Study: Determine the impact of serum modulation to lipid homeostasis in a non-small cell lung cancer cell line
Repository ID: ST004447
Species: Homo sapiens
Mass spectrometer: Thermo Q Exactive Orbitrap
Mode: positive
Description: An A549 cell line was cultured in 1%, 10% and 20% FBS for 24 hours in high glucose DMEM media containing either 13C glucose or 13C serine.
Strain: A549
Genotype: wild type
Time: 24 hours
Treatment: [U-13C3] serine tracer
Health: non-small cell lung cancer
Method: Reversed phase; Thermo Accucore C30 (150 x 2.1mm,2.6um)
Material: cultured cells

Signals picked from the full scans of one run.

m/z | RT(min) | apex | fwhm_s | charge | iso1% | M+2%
813.536 | 17.38 | 9.5e4 | 3 | - | - | -
685.563 | 17.39 | 1.7e5 | 11 | - | - | -
698.358 | 17.39 | 1.2e5 | 16 | - | - | -
1129.337 | 17.39 | 1.1e5 | 4 | - | - | -
596.289 | 17.39 | 1.1e5 | 4 | - | - | -
723.048 | 17.39 | 1.0e5 | 5 | - | - | -
491.373 | 17.39 | 9.2e4 | 10 | - | - | -
465.215 | 17.39 | 9.2e4 | 16 | - | - | -
726.055 | 17.40 | 6.4e5 | 5 | 1 | 50 | -
714.560 | 17.40 | 4.3e5 | 5 | 2 | 90 | -
845.526 | 17.40 | 1.7e5 | 10 | - | - | -
248.058 | 17.40 | 1.3e5 | 348 | - | - | -
859.650 | 17.40 | 1.3e5 | 6 | - | - | -
666.482 | 17.40 | 1.3e5 | 11 | - | - | -
753.542 | 17.40 | 1.2e5 | 8 | - | - | -
767.063 | 17.40 | 1.2e5 | 7 | - | - | -
276.950 | 17.40 | 1.1e5 | 6 | - | - | -
1068.333 | 17.41 | 4.2e5 | 3 | - | - | -
717.047 | 17.41 | 3.4e5 | 6 | - | - | -
692.548 | 17.41 | 1.9e5 | 9 | - | - | -
630.330 | 17.41 | 1.9e5 | 18 | - | - | -
1119.828 | 17.41 | 1.2e5 | 6 | - | - | -
371.326 | 17.41 | 1.1e5 | 9 | - | - | -
822.584 | 17.42 | 2.2e5 | 14 | 1 | 50 | -
787.525 | 17.42 | 1.6e5 | 7 | - | - | -
746.495 | 17.42 | 1.5e5 | 7 | - | - | -
768.043 | 17.42 | 1.5e5 | 7 | - | - | -
1080.328 | 17.42 | 1.2e5 | 3 | - | - | -
249.133 | 17.42 | 1.1e5 | 294 | - | - | -
356.068 | 17.42 | 1.1e5 | 11 | - | - | -
855.567 | 17.43 | 5.0e5 | 10 | 1 | 36 | -
1079.799 | 17.43 | 2.6e5 | 4 | 2 | 140 | -
1078.317 | 17.43 | 2.5e5 | 6 | 2 | 173 | -
774.251 | 17.43 | 2.1e5 | 7 | 1 | 67 | 69
870.539 | 17.43 | 1.6e5 | 10 | - | - | -
874.271 | 17.43 | 1.3e5 | 5 | - | - | -
399.250 | 17.43 | 1.2e5 | 86 | - | - | -
888.441 | 17.43 | 1.2e5 | 10 | - | - | -
484.347 | 17.43 | 1.2e5 | 27 | - | - | -
528.373 | 17.43 | 1.1e5 | 15 | - | - | -
